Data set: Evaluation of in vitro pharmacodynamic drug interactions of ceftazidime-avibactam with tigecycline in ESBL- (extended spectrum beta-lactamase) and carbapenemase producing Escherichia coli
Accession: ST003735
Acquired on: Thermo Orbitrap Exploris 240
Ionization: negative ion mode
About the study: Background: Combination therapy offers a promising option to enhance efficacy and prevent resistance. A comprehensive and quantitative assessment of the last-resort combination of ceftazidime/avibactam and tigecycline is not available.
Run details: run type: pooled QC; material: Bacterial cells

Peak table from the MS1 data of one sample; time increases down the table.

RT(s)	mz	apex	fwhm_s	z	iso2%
484	410.904	7.1e4	12	-	-
484	156.984	1.1e5	6	-	-
484	118.931	9.8e4	8	-	-
484	402.834	9.5e4	6	-	-
484	453.897	8.4e4	8	-	-
485	328.901	8.8e5	7	1	51
485	524.855	5.1e5	7	1	67
485	299.003	3.2e5	14	-	-
485	314.885	9.1e4	6	-	-
485	608.816	8.1e4	8	-	-
485	420.933	7.5e4	11	-	-
486	396.980	2.3e5	11	-	-
486	494.957	2.0e5	9	1	37
486	720.808	1.5e5	6	-	-
486	436.946	1.3e5	8	-	-
486	510.934	1.3e5	9	-	-
486	528.850	1.0e5	6	-	-
486	408.912	9.7e4	8	-	-
486	412.862	9.4e4	7	-	-
486	818.785	8.2e4	6	-	-
486	136.942	7.5e4	7	-	-
486	271.228	7.4e4	26	-	-
486	121.030	7.3e4	51	-	-
486	626.827	7.1e4	6	-	-
486	646.876	1.8e6	5	1	38
486	338.930	9.9e5	8	1	20
486	436.907	9.7e5	6	1	30
486	426.878	8.8e5	7	1	55
486	744.853	5.3e5	6	1	58
486	534.883	5.1e5	6	1	40
486	632.860	3.1e5	6	1	44
486	622.831	3.1e5	7	1	81
486	454.918	2.5e5	6	-	-
486	842.829	2.2e5	4	1	51
486	159.965	2.0e5	15	-	-
486	630.902	1.7e5	8	-	-
486	230.923	1.6e5	7	-	-
486	650.872	1.4e5	4	-	-
486	730.837	1.2e5	6	-	-
486	534.923	1.2e5	7	-	-
486	355.920	1.1e5	5	-	-
486	430.873	1.0e5	5	-	-
486	608.911	9.6e4	7	-	-
486	115.040	8.4e4	90	-	-
486	232.921	7.4e4	7	-	-
486	728.879	7.4e4	8	-	-
486	592.933	7.3e4	8	-	-
487	61.018	2.0e6	6	-	-
487	336.971	5.5e5	11	1	18
487	532.925	3.3e5	8	-	-
487	240.952	2.3e5	8	-	-
487	552.895	2.0e5	5	-	-
487	356.942	1.6e5	6	-	-
487	722.806	1.2e5	8	1	39
487	732.835	7.8e4	4	-	-
487	632.900	8.4e4	6	-	-
488	61.018	1.9e6	5	-	-
488	434.949	5.8e5	9	1	-
489	238.994	2.6e5	12	-	-
489	301.000	9.3e4	11	-	-
489	412.958	1.5e5	12	1	-
489	391.154	7.8e4	6	-	-
490	314.980	1.6e5	17	-	-
490	157.019	1.1e5	2	-	-
490	322.956	7.3e4	8	-	-
492	212.115	8.4e4	6	-	-
492	61.988	1.3e6	5	-	-
492	179.038	1.5e5	7	1	-
492	234.976	1.4e5	49	1	14
492	266.079	8.5e4	8	1	-
492	85.030	8.3e4	8	-	-
493	221.031	4.5e5	6	1	10
493	352.214	1.5e5	7	1	-
493	218.007	9.7e4	39	-	-
494	61.018	1.8e6	2	-	-
494	127.001	2.7e5	9	-	-
494	133.052	8.4e4	3	-	-
495	61.988	1.4e6	3	-	-
495	128.035	3.8e5	3	-	-
496	61.018	1.8e6	3	-	-
496	117.019	6.0e5	7	-	-
496	134.047	1.2e5	52	-	-
497	203.023	2.1e5	40	-	-
498	132.868	2.2e5	4	-	-
498	133.052	8.2e4	3	-	-
498	61.018	1.8e6	3	-	-
498	83.025	5.0e5	8	-	-
499	61.988	2.1e6	3	-	-
499	202.027	1.9e5	41	-	-
499	146.966	1.8e5	3	-	-
500	61.988	2.2e6	2	-	-
500	61.018	1.7e6	3	-	-
500	143.992	1.1e5	16	-	-
501	201.026	1.6e6	26	-	-
501	83.025	5.5e5	4	-	-
501	123.902	1.5e5	34	-	-
501	179.038	1.1e5	13	-	-
501	217.003	1.4e6	42	-	-
502	162.940	4.5e5	7	-	-
502	202.029	9.8e4	41	-	-
503	60.020	8.0e4	10	-	-
504	61.018	1.8e6	2	-	-
504	142.976	2.9e5	3	-	-
504	146.966	9.1e5	4	-	-
504	83.025	5.0e5	2	-	-
504	128.035	3.1e5	2	-	-
504	180.924	9.0e4	18	-	-
506	61.018	1.7e6	2	-	-
507	128.036	3.3e5	5	-	-
507	137.105	2.9e5	4	-	-
509	61.018	1.8e6	4	-	-
509	132.868	3.8e5	11	-	-
509	73.030	3.0e5	5	-	-
509	201.026	1.6e6	16	-	-
510	65.015	1.2e5	51	-	-
511	146.966	1.3e6	6	-	-
511	137.105	2.8e5	22	-	-
512	61.018	1.8e6	4	-	-
512	112.986	1.4e5	17	-	-
514	146.966	1.3e6	6	-	-
514	73.030	3.2e5	6	-	-
515	250.982	7.8e4	21	-	-
517	136.863	1.1e5	21	-	-
518	179.038	9.7e4	8	-	-
519	168.836	4.1e5	5	-	-
520	134.865	2.6e5	27	-	-
521	146.966	1.3e6	4	-	-
521	132.868	5.5e5	17	-	-
521	136.863	1.3e5	9	-	-
521	134.866	1.5e5	29	-	-
522	134.895	3.3e5	5	-	-
522	208.935	1.3e5	15	-	-
522	179.038	9.1e4	2	-	-
523	61.018	1.8e6	4	-	-
523	168.836	6.1e5	6	-	-
523	73.030	3.4e5	6	-	-
523	86.000	9.4e4	35	-	-
524	170.833	9.1e5	7	1	47
524	134.895	4.5e5	3	-	-
524	83.025	3.4e5	4	-	-
524	116.929	9.7e4	14	-	-
524	60.018	9.3e4	11	-	-
524	174.829	1.6e5	8	-	-
524	136.892	1.3e5	7	-	-
524	194.906	1.0e5	9	-	-
524	174.827	7.5e4	8	1	84
525	155.002	2.6e5	38	-	-
526	61.018	1.9e6	4	-	-
526	117.019	3.3e5	4	-	-
526	158.939	3.3e5	8	-	-
526	119.947	2.2e5	15	-	-
527	83.025	4.8e5	3	-	-
527	128.035	2.4e5	6	-	-
527	244.055	1.3e5	2	-	-
527	221.031	1.5e6	2	-	-
527	159.078	5.8e5	4	-	-
527	352.213	1.8e5	2	-	-
527	258.182	1.7e5	2	-	-
528	320.997	5.8e5	4	-	-
528	241.081	3.1e5	4	-	-
528	196.994	2.1e5	3	-	-
529	143.992	1.3e6	4	-	-
529	403.001	9.6e5	4	-	-
529	61.226	9.3e5	10	-	-
529	485.003	8.9e5	5	-	-
529	567.006	7.6e5	7	-	-
529	731.012	3.7e5	12	-	-
529	390.001	2.7e5	3	-	-
529	470.987	1.4e5	2	-	-
529	116.973	2.3e6	12	-	-
529	446.982	5.6e5	10	-	-
529	198.976	3.5e5	2	-	-
529	440.998	2.1e5	5	-	-
529	656.996	2.1e5	3	-	-
529	427.019	2.0e5	3	-	-
530	362.982	1.8e6	11	1	40
530	444.985	1.7e6	6	-	-
530	305.032	1.1e6	9	-	-
530	118.970	8.5e5	11	-	-
530	690.993	7.3e5	6	-	-
530	608.991	6.3e5	12	-	-
530	282.976	3.3e5	14	-	-
530	96.757	2.5e5	2	-	-
530	127.997	1.9e5	2	-	-
531	141.040	1.5e6	4	-	-
531	538.020	9.2e5	14	-	-
531	387.132	5.6e5	12	-	-
531	528.985	4.9e5	7	-	-
531	223.026	4.1e5	6	-	-
531	76.256	3.7e5	4	-	-
531	463.012	3.3e5	13	-	-
531	610.987	2.5e5	3	-	-
531	550.857	2.0e5	12	-	-
531	838.544	1.6e6	9	2	-
531	141.012	1.2e6	3	-	-
531	280.979	1.0e6	9	-	-
531	79.450	6.9e5	9	-	-
531	551.060	6.7e5	11	-	-
531	390.034	4.6e5	11	-	-
531	358.995	2.6e5	10	-	-
531	117.258	2.2e5	10	-	-
531	82.003	1.6e5	6	-	-
532	209.004	1.7e6	15	1	-
532	526.988	1.1e6	12	-	-
532	447.035	6.3e5	8	-	-
532	790.033	5.8e5	6	-	-
532	831.035	4.8e5	10	-	-
532	756.040	1.5e6	7	-	-
532	797.543	1.2e6	11	-	-
532	879.546	1.1e6	8	2	-
532	872.036	7.9e5	4	-	-
532	365.032	6.1e5	25	-	-
532	96.757	4.3e5	4	-	-
532	749.032	3.0e5	11	-	-
533	70.338	1.6e6	11	-	-
533	756.541	6.5e5	9	-	-
533	809.022	4.0e5	6	-	-
533	826.018	2.8e5	8	-	-
533	137.759	2.2e5	11	-	-
533	155.033	1.9e5	15	-	-
534	76.256	4.0e5	7	-	-
534	621.024	3.2e5	8	-	-
534	865.028	5.0e5	9	-	-
535	783.025	6.7e5	14	-	-
535	850.024	3.2e5	6	-	-
535	117.259	3.1e5	9	-	-
535	867.019	2.2e5	9	-	-
536	469.012	9.1e5	12	-	-
536	304.951	5.6e5	14	-	-
536	831.537	4.8e5	5	-	-
536	387.127	3.6e5	7	-	-
536	718.046	2.9e5	14	-	-
536	387.006	6.9e5	13	-	-
536	305.097	6.3e5	12	-	-
536	554.040	4.4e5	12	-	-
536	61.338	2.7e5	10	-	-
536	223.065	2.2e5	13	-	-
537	141.040	1.7e6	11	-	-
537	305.008	6.5e5	9	-	-
537	283.029	4.8e5	12	-	-
537	469.051	7.2e5	6	-	-
537	308.031	2.7e5	13	-	-
537	140.973	2.6e5	8	-	-
538	502.063	1.1e6	7	-	-
538	790.535	1.8e5	6	-	-
539	420.060	1.3e6	7	-	-
539	305.013	1.1e6	14	-	-
539	584.066	9.2e5	5	-	-
539	256.054	6.3e5	6	-	-
539	223.013	3.7e5	7	-	-
539	304.953	3.4e5	7	-	-
539	492.991	1.7e5	12	-	-
539	338.057	1.0e6	6	-	-
539	305.014	1.0e6	6	-	-
539	170.044	8.8e5	6	-	-
539	416.053	4.9e5	7	-	-
539	748.071	3.7e5	7	-	-
539	158.939	2.4e5	12	-	-
540	666.069	5.0e5	6	-	-
540	498.056	4.5e5	5	-	-
540	334.050	4.0e5	9	-	-
540	172.958	3.6e5	14	-	-
540	223.027	3.0e5	9	-	-
540	580.059	3.0e5	6	-	-
540	809.022	2.8e5	7	-	-
540	662.061	2.4e5	4	-	-
540	252.047	1.8e5	4	-	-
541	88.040	7.5e5	12	-	-
541	784.029	1.7e5	7	-	-
541	686.017	1.4e5	6	-	-
541	92.048	1.6e6	14	-	-
541	307.998	1.9e5	7	-	-
542	143.022	1.9e6	4	-	-
542	649.009	5.3e5	14	-	-
542	826.017	1.7e5	4	-	-
542	225.995	1.4e5	11	-	-
542	73.030	4.3e5	28	-	-
542	196.994	3.7e5	10	-	-
542	404.004	1.4e5	6	-	-
542	486.007	1.3e5	10	-	-
542	375.016	8.8e4	9	-	-
543	141.014	1.5e6	3	-	-
543	405.087	2.4e5	5	-	-
543	269.212	1.4e5	129	-	-
544	61.988	1.5e6	7	-	-
544	241.081	1.1e6	6	-	-
544	140.995	8.1e5	3	-	-
544	509.022	1.8e5	11	-	-
544	627.018	1.5e5	6	-	-
544	634.993	8.1e4	9	-	-
544	122.065	2.0e6	2	-	-
544	323.084	3.1e5	6	-	-
544	427.019	2.8e5	20	-	-
544	569.093	1.5e5	6	-	-
544	487.090	1.5e5	6	-	-
544	154.058	8.5e4	37	-	-
545	159.078	1.1e6	5	-	-
545	143.992	9.7e5	27	-	-
545	390.001	3.3e5	16	-	-
545	345.016	2.2e5	26	-	-
545	244.055	2.0e5	5	-	-
545	545.016	1.6e5	9	-	-
545	410.988	1.2e5	9	-	-
545	772.996	1.0e5	8	-	-
545	297.244	7.7e4	110	-	-
545	696.085	2.9e5	9	-	-
545	472.004	2.2e5	21	-	-
545	304.131	2.0e5	3	-	-
545	778.088	1.8e5	9	-	-
545	611.041	9.3e4	6	-	-
546	529.038	1.7e5	12	-	-
546	263.013	1.2e5	21	-	-
547	61.018	2.1e6	3	-	-
547	137.105	2.4e5	286	-	-
547	285.067	1.2e5	6	-	-
547	446.064	1.2e5	9	-	-
547	364.061	1.0e5	9	-	-
547	614.083	5.2e5	9	1	-
547	141.041	4.8e5	4	-	-
547	203.064	4.3e5	9	-	-
547	121.061	2.4e5	13	-	-
547	266.115	2.2e5	7	-	-
547	860.092	9.2e4	6	-	-
547	548.054	7.2e4	7	-	-
548	450.077	1.3e6	9	1	-
548	532.080	8.9e5	9	1	-
548	200.054	3.5e5	11	1	-
548	118.051	2.7e5	13	-	-
548	600.067	1.0e5	11	-	-
548	388.985	9.8e4	20	-	-
548	513.127	7.8e4	8	-	-
549	207.042	1.9e6	9	-	-
549	267.118	1.6e6	6	-	-
549	368.074	1.5e6	9	1	-
549	286.071	1.2e6	9	1	-
549	76.032	3.0e5	9	-	-
549	180.023	1.6e5	13	-	-
549	367.071	1.2e5	9	-	-
549	431.125	1.1e5	6	-	-
549	114.056	1.1e5	9	-	-
549	349.122	8.7e4	4	-	-
549	228.079	8.4e4	4	-	-
549	140.973	7.7e4	8	-	-
549	190.052	2.4e5	16	-	-
549	263.105	2.0e5	6	-	-
549	436.062	1.9e5	9	-	-
549	121.089	1.8e5	186	-	-
549	203.029	1.6e5	7	-	-
549	234.976	1.2e5	7	-	-
549	449.074	9.4e4	8	-	-
549	285.026	7.4e4	9	-	-
549	595.130	7.2e4	4	-	-
550	140.996	1.3e5	4	-	-
550	119.073	1.3e5	76	-	-
550	282.252	9.6e4	149	-	-
550	141.062	7.7e4	6	-	-
550	206.039	1.2e5	9	-	-
550	354.059	1.1e5	13	-	-
550	466.051	8.3e4	4	-	-
551	518.064	1.2e5	11	-	-
552	299.006	2.1e5	44	-	-
553	267.072	9.9e4	17	-	-
554	238.994	8.1e4	20	-	-
556	258.182	1.8e5	5	1	-
556	61.988	2.0e6	6	-	-
556	235.122	1.0e5	26	-	-
557	85.030	3.0e5	4	-	-
557	92.048	5.8e5	14	-	-
557	170.092	1.5e5	235	-	-
558	141.021	5.6e5	11	-	-
558	688.492	1.2e5	18	-	-
558	167.033	1.1e5	7	-	-
559	307.068	2.7e5	9	1	9
559	367.089	1.8e5	8	-	-
559	303.034	1.4e5	11	-	-
559	375.179	1.2e5	16	1	-
559	253.145	1.0e5	9	-	-
559	323.045	2.9e5	12	1	11
559	352.214	2.1e5	23	1	-
559	440.998	1.3e5	26	1	-
559	605.004	9.0e4	14	-	-
559	448.150	7.7e4	6	-	-
560	61.018	2.2e6	3	-	-
560	119.017	6.4e5	23	-	-
560	179.038	4.6e5	34	-	-
560	85.030	3.7e5	6	-	-
560	140.994	2.3e5	3	-	-
560	222.030	2.3e5	14	1	-
561	276.992	8.9e4	11	-	-
561	493.085	8.5e4	11	1	-
561	358.995	1.6e5	11	1	-
561	266.074	8.9e4	19	-	-
562	203.023	1.4e5	39	-	-
562	158.989	8.3e4	88	-	-
563	116.973	3.9e5	11	-	-
564	112.986	1.1e5	108	-	-
566	425.059	7.6e4	11	-	-
567	83.025	4.5e5	17	-	-
567	140.994	1.8e5	6	-	-
568	156.991	8.9e5	141	-	-
